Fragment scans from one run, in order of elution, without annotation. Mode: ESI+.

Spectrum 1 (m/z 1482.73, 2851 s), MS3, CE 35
711.462(18.7)
868.546(19.6)
942.484(23.8)
1024.263(19.6)
1075.652(19.5)
1247.881(13.1)
1340.686(18.1)
1435.964(25.3)
1464.844(100.0)
1465.821(26.8)

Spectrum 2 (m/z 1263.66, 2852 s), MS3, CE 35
576.591(17.0)
655.524(32.3)
656.533(15.5)
975.003(12.9)
985.589(41.6)
1003.745(28.5)
1019.692(100.0)
1020.615(60.5)
1245.774(24.7)
1246.696(39.9)

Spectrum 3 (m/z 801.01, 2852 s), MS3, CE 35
410.292(33.0)
625.564(23.1)
650.600(49.5)
672.400(25.8)
702.988(78.2)
736.015(35.3)
736.738(51.4)
744.430(26.2)
787.115(100.0)
791.989(44.7)

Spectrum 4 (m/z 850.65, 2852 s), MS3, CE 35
436.422(23.6)
549.381(12.1)
606.423(17.8)
679.132(19.9)
711.207(10.5)
721.696(13.7)
735.650(100.0)
778.158(33.7)
792.025(86.7)
801.347(10.6)

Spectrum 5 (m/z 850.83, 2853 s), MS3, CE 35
436.408(12.8)
549.449(7.8)
550.344(13.6)
678.924(16.7)
721.592(23.6)
735.435(61.8)
736.035(11.7)
791.995(100.0)
792.786(32.1)
801.463(10.6)

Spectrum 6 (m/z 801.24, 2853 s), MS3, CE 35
581.709(25.1)
703.485(23.7)
715.861(22.2)
722.515(34.0)
736.921(20.8)
744.585(25.6)
778.870(23.4)
786.949(38.4)
787.578(100.0)
792.093(20.5)

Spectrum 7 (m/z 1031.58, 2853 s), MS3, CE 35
706.558(5.0)
708.372(22.6)
781.577(4.6)
793.536(9.4)
804.500(10.7)
821.465(100.0)
918.601(20.5)
1003.593(32.6)
1013.503(13.6)
1014.564(28.6)

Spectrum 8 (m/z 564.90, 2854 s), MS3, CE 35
210.930(23.7)
213.189(14.5)
312.161(16.0)
451.565(16.4)
494.330(26.1)
497.930(11.2)
508.450(100.0)
515.204(18.9)
550.939(67.8)
556.037(42.8)

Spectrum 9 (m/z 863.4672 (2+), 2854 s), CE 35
389.615(52.1)
418.415(35.8)
573.885(49.5)
752.907(51.5)
775.021(53.5)
841.058(46.9)
1071.413(52.1)
1083.644(37.1)
1156.742(45.6)
1482.905(100.0)

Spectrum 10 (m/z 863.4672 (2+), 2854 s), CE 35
244.169(2.1)
463.108(4.9)
655.501(13.7)
707.406(18.3)
1019.657(25.1)
1071.550(21.1)
1263.695(27.7)
1426.724(11.4)
1482.713(100.0)
1483.858(4.1)

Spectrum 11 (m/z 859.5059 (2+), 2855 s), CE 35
731.019(95.0)
735.807(23.0)
744.514(39.3)
792.176(35.5)
801.004(100.0)
850.624(98.8)
1094.833(31.3)
1151.795(65.5)
1260.731(35.2)
1277.789(35.0)

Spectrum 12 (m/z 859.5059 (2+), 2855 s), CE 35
731.198(71.5)
736.031(23.0)
744.714(37.7)
792.607(23.2)
801.242(91.3)
850.839(100.0)
1151.777(41.2)
1152.885(23.2)
1260.717(34.8)
1277.804(18.1)

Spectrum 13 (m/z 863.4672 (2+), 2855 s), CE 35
655.401(14.8)
707.367(20.3)
1019.598(28.6)
1071.529(25.1)
1072.519(10.4)
1263.721(28.0)
1264.772(14.7)
1426.847(11.1)
1482.765(100.0)
1483.856(50.0)

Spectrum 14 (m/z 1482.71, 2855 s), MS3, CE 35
601.342(17.8)
1075.414(25.8)
1100.863(10.6)
1118.478(9.2)
1340.671(9.2)
1419.875(14.5)
1447.827(31.9)
1454.770(14.6)
1464.705(100.0)
1465.726(16.2)

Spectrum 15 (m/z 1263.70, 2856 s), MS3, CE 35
655.498(12.7)
758.474(9.5)
759.288(6.9)
893.699(6.7)
1002.363(24.2)
1003.878(10.7)
1019.556(100.0)
1020.564(45.5)
1245.861(6.7)
1246.736(7.8)

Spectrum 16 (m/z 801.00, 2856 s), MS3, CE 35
581.423(21.6)
618.132(20.9)
672.566(18.6)
719.498(24.3)
736.537(28.0)
744.661(34.2)
777.170(17.0)
779.200(20.0)
787.063(100.0)
792.308(33.9)

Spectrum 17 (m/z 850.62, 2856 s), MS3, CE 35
436.491(16.8)
549.455(14.4)
606.481(18.3)
630.542(29.1)
700.185(20.2)
735.606(100.0)
778.301(30.7)
791.973(99.5)
792.672(20.5)
801.260(30.2)

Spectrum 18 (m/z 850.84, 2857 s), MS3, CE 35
549.598(9.3)
630.487(12.2)
658.617(14.1)
679.023(18.9)
679.664(9.2)
735.510(37.3)
736.113(40.2)
778.382(6.6)
792.235(100.0)
841.702(9.0)

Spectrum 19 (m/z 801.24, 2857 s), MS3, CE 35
615.632(26.8)
650.948(61.7)
672.727(37.1)
694.194(26.8)
728.094(30.4)
736.798(34.1)
744.683(39.4)
779.936(35.6)
787.499(100.0)
791.905(23.9)

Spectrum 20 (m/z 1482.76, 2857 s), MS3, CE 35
857.436(7.2)
1075.714(7.7)
1118.495(9.1)
1221.069(12.8)
1369.508(6.4)
1446.809(18.7)
1447.768(13.0)
1454.758(19.4)
1464.693(100.0)
1465.778(29.7)

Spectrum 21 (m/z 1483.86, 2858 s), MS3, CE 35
1100.710(7.6)
1118.544(7.9)
1238.656(13.5)
1447.736(22.2)
1448.901(8.2)
1454.320(17.2)
1455.218(17.2)
1464.719(70.2)
1465.827(100.0)
1466.707(19.2)

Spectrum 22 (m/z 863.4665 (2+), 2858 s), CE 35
244.156(3.1)
463.141(4.7)
655.431(15.6)
707.389(16.8)
1019.583(27.4)
1071.559(23.1)
1263.689(29.0)
1426.758(12.7)
1482.738(100.0)
1483.789(6.2)

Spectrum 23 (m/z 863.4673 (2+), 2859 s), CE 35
428.976(20.2)
747.076(27.8)
845.461(56.2)
848.504(27.8)
850.199(94.5)
853.657(32.9)
1019.928(26.4)
1263.732(70.1)
1465.876(23.5)
1482.536(100.0)

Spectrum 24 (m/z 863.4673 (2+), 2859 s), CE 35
655.429(16.2)
707.350(21.7)
1019.591(29.5)
1020.608(8.9)
1071.600(25.2)
1263.716(33.1)
1264.767(14.4)
1426.715(9.6)
1482.726(100.0)
1483.759(62.2)

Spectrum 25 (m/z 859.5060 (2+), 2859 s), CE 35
731.218(90.4)
735.918(27.8)
744.685(44.7)
792.320(46.2)
801.225(99.0)
850.846(100.0)
1151.762(56.5)
1152.849(23.0)
1260.731(40.0)
1277.852(22.8)

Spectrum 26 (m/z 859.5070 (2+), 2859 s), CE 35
731.015(94.6)
735.817(36.8)
744.515(44.8)
792.330(47.6)
801.076(100.0)
850.625(96.9)
1094.730(26.5)
1151.774(78.5)
1260.771(44.6)
1277.742(36.5)

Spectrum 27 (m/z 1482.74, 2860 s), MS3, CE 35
772.553(10.9)
820.661(13.3)
856.628(10.4)
1071.828(25.9)
1101.490(18.5)
1271.854(12.9)
1446.803(28.5)
1447.841(17.8)
1464.753(100.0)
1465.810(26.6)

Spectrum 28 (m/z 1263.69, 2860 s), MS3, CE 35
609.545(8.8)
655.370(9.8)
776.651(7.3)
1002.495(20.3)
1003.796(11.7)
1019.690(100.0)
1020.697(22.3)
1166.848(8.9)
1245.418(8.4)
1246.785(25.5)

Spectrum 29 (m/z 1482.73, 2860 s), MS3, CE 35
609.358(33.7)
820.379(28.4)
1220.749(28.1)
1222.739(28.5)
1238.873(25.9)
1438.004(23.8)
1446.408(27.4)
1454.708(69.5)
1464.706(100.0)
1465.843(25.9)

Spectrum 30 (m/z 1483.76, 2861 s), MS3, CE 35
772.337(12.5)
1075.648(11.1)
1118.472(26.8)
1238.629(26.3)
1447.174(39.1)
1448.217(11.2)
1454.628(44.4)
1464.730(100.0)
1465.858(60.1)
1466.806(10.9)

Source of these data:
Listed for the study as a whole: food metagenome, blank sample
Instrument: LTQ-FT (Thermo Fisher Scientific)
Sample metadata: organism: food metagenome; food: Yogurt
Title: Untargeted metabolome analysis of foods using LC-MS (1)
